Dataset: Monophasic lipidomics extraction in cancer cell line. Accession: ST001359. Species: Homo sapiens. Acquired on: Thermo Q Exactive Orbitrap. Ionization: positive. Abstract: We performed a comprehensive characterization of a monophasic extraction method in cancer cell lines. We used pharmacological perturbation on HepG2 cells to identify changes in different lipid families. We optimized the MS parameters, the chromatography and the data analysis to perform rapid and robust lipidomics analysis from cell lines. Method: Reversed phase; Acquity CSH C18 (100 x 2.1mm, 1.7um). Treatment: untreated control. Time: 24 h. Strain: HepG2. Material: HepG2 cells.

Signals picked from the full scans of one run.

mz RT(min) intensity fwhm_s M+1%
846.4625 6.77 1.4e6 8 48
953.5109 6.77 8.9e5 6 51
791.6264 6.77 7.4e5 5 48
947.5010 6.77 5.4e5 6 46
1064.3956 6.77 3.9e5 9 63
780.5169 6.77 3.7e5 4 59
938.4232 6.77 3.2e5 5 46
355.2890 6.77 2.9e5 381 -
1001.4740 6.77 2.7e5 6 48
897.4854 6.77 3.4e5 6 -
826.5902 6.77 2.6e5 7 45
1042.4142 6.79 4.3e5 8 56
814.5576 6.79 2.6e5 6 47
816.5739 6.79 3.6e6 6 55
799.5462 6.79 8.1e5 6 52
830.4931 6.81 5.2e6 5 63
880.5839 6.81 4.9e6 4 56
758.4960 6.81 2.7e6 5 44
826.5425 6.81 1.8e6 5 42
886.6521 6.81 1.8e6 4 50
821.5288 6.81 1.6e6 5 52
852.4744 6.81 1.5e6 5 55
757.5510 6.81 1.0e6 7 20
339.2889 6.81 7.6e5 7 21
363.2889 6.81 5.6e5 6 31
900.6685 6.81 4.8e5 5 58
950.4524 6.81 3.4e5 5 69
1162.3717 6.81 2.7e5 5 57
1183.7313 6.81 2.6e5 5 70
781.4837 6.81 2.0e5 5 -
837.4999 6.81 2.0e5 4 44
549.4874 6.82 8.6e5 5 -
795.5136 6.82 8.1e5 7 49
972.4331 6.82 6.5e5 5 67
860.6375 6.82 5.1e5 6 61
762.5414 6.82 2.1e5 5 52
758.4702 6.83 7.9e5 3 48
708.4812 6.83 6.4e5 6 39
686.4757 6.83 6.0e5 5 46
878.4315 6.83 3.3e5 4 35
722.5310 6.83 2.3e5 4 -
367.2676 6.84 4.8e5 171 -
960.5905 6.84 4.6e5 5 61
594.4857 6.85 6.1e5 5 36
880.6330 6.85 3.0e5 3 61
864.6028 6.86 3.3e5 4 46
976.4685 6.86 2.5e5 6 89
337.2732 6.86 2.4e5 13 -
777.5220 6.86 2.3e5 5 -
689.5592 6.87 4.1e6 6 41
878.4915 6.87 1.2e6 7 83
1155.7377 6.87 5.7e5 5 61
699.5399 6.87 5.5e5 4 39
998.4506 6.87 4.4e5 4 71
1090.4120 6.87 3.7e5 8 -
797.5172 6.87 2.9e5 11 59
728.5760 6.87 2.8e5 8 -
894.4612 6.87 2.5e5 5 -
595.5779 6.87 2.5e5 3 -
1084.3985 6.87 2.1e5 6 -
856.5083 6.88 5.1e6 7 76
850.4957 6.88 3.2e6 6 47
872.4792 6.88 1.4e6 6 54
843.5970 6.88 1.1e6 5 -
508.4718 6.88 7.6e5 5 38
636.4602 6.88 5.8e5 7 55
788.5877 6.88 4.9e5 15 70
970.4536 6.88 4.8e5 6 64
831.6536 6.88 4.5e5 14 47
1068.4288 6.88 4.4e5 7 65
1062.4160 6.88 4.0e5 5 62
1188.3871 6.88 2.7e5 5 60
921.6298 6.88 2.5e5 6 -
1023.4553 6.88 2.4e5 5 -
964.4352 6.88 2.4e5 8 -
845.6029 6.88 2.1e5 6 -
790.5583 6.90 1.5e6 14 51
768.4927 6.90 1.2e6 6 47
774.5702 6.90 1.1e6 14 57
817.6413 6.90 8.7e5 13 -
897.4855 6.90 5.6e5 6 49
490.4615 6.90 4.9e5 5 50
742.0263 6.90 4.7e5 4 -
246.9027 6.90 3.8e5 6 -
861.6686 6.90 3.4e5 13 63
1001.4706 6.90 3.0e5 5 -
1154.7487 6.90 2.8e5 5 -
729.0225 6.90 2.7e5 5 -
946.6385 6.90 2.6e5 5 68
847.6142 6.90 2.4e5 5 -
859.5316 6.91 5.3e6 5 55
881.5131 6.91 4.8e6 6 48
784.5118 6.91 2.5e6 6 47
903.4970 6.91 6.9e5 6 53
773.5287 6.91 4.4e5 12 33
1197.7362 6.91 4.1e5 6 -
922.6355 6.91 2.8e5 6 -
858.5154 6.92 1.4e6 8 -
1197.4009 6.92 5.3e5 6 -
1197.1791 6.92 4.2e5 3 137
724.4896 6.92 3.4e5 6 -
672.5417 6.94 1.5e6 5 43
1197.2908 6.94 5.8e5 3 132
762.5640 6.94 2.4e5 7 -
759.6424 6.94 2.1e5 4 -
842.5669 6.95 1.2e6 4 -
806.5312 6.95 6.5e5 6 49
764.5537 6.95 3.4e5 4 67
784.4846 6.96 3.3e6 4 49
812.5207 6.96 2.0e6 4 52
802.5351 6.96 1.2e6 6 45
849.6082 6.96 5.5e5 4 52
904.4477 6.96 5.4e5 4 54
621.4873 6.96 4.6e5 4 46
800.4590 6.96 4.2e5 4 37
836.6039 6.96 3.0e5 4 -
531.4080 6.96 2.9e5 4 -
772.5480 6.96 2.8e5 4 -
996.4030 6.96 2.5e5 4 -
900.5106 6.96 2.5e5 6 58
1152.7339 6.96 2.4e5 4 74
806.4677 6.96 2.1e5 2 -
717.5266 6.98 1.3e6 5 -
848.5447 6.98 2.7e5 5 -
1119.4476 6.99 3.3e5 7 63
914.5757 6.99 3.2e5 9 75
411.3620 6.99 2.7e5 4 -
923.5024 7.00 1.6e6 6 54
1027.4885 7.00 5.6e5 6 43
1049.4697 7.00 5.1e5 8 43
798.5639 7.00 3.8e5 6 -
828.5514 7.00 3.1e5 8 67
1021.4729 7.00 2.2e5 6 -
945.4842 7.00 2.2e5 5 -
1138.7541 7.01 3.5e6 3 75
929.5114 7.01 1.5e6 8 51
840.5727 7.01 1.0e6 6 42
972.6521 7.01 6.7e5 6 63
778.5612 7.01 4.8e5 5 53
684.4585 7.01 2.7e5 7 44
986.6666 7.01 2.7e5 7 91
750.5623 7.01 2.6e5 6 -
845.5297 7.01 2.6e5 6 56
1165.7650 7.01 2.5e5 5 104
731.0770 7.01 2.4e5 12 -
662.4752 7.02 5.0e6 5 38
847.6533 7.02 2.2e5 6 -
711.5409 7.03 2.3e6 5 41
844.6012 7.03 5.5e5 8 36
736.5469 7.03 4.2e5 7 47
818.6471 7.03 4.0e5 15 43
690.4829 7.03 2.5e5 3 -
690.6418 7.03 2.3e5 2 -
735.5513 7.03 2.3e5 4 -
730.4847 7.05 3.1e6 14 45
928.5895 7.05 2.8e6 6 65
730.4314 7.05 8.3e5 8 45
944.5951 7.05 7.4e5 4 58
730.0168 7.05 7.4e5 9 46
731.6277 7.05 6.8e5 6 -
741.5240 7.05 5.2e5 5 76
738.5288 7.05 3.2e5 4 72
732.0735 7.05 2.4e5 7 -
689.0885 7.05 2.2e5 4 -
750.5053 7.05 1.0e6 5 47
911.5659 7.05 4.7e5 6 43
864.6401 7.05 3.9e5 4 58
822.4661 7.05 3.8e5 5 55
506.4932 7.05 3.2e5 7 43
1121.9984 7.05 2.5e5 356 -
1018.4137 7.05 2.1e5 4 -
806.4931 7.06 3.9e6 5 46
575.5031 7.06 3.5e6 7 41
703.5744 7.06 3.0e6 11 40
549.4875 7.06 1.0e6 17 47
828.4740 7.06 9.1e5 5 45
651.5338 7.06 7.9e5 5 46
933.5456 7.06 6.9e5 6 48
662.5111 7.06 5.4e5 5 39
948.4338 7.06 3.1e5 4 65
746.5293 7.06 2.5e5 14 -
880.4958 7.06 2.3e5 4 -
563.5033 7.06 2.1e5 5 -
721.5856 7.08 1.4e6 4 59
721.5474 7.08 4.6e5 6 21
795.5623 7.08 2.8e5 5 -
926.4503 7.08 2.4e5 3 -
484.4721 7.09 5.6e5 5 -
698.5557 7.09 3.8e5 4 -
821.5278 7.09 2.2e5 4 -
848.6066 7.11 9.7e5 4 60
864.5582 7.12 3.5e6 4 46
587.5033 7.12 1.2e6 4 38
747.5994 7.12 1.1e6 6 61
869.5146 7.12 9.0e5 4 46
882.5993 7.12 8.3e5 5 65
881.5849 7.12 8.0e5 6 -
847.5307 7.12 7.8e5 4 47
778.4583 7.12 7.0e5 8 47
727.5733 7.12 6.8e5 6 -
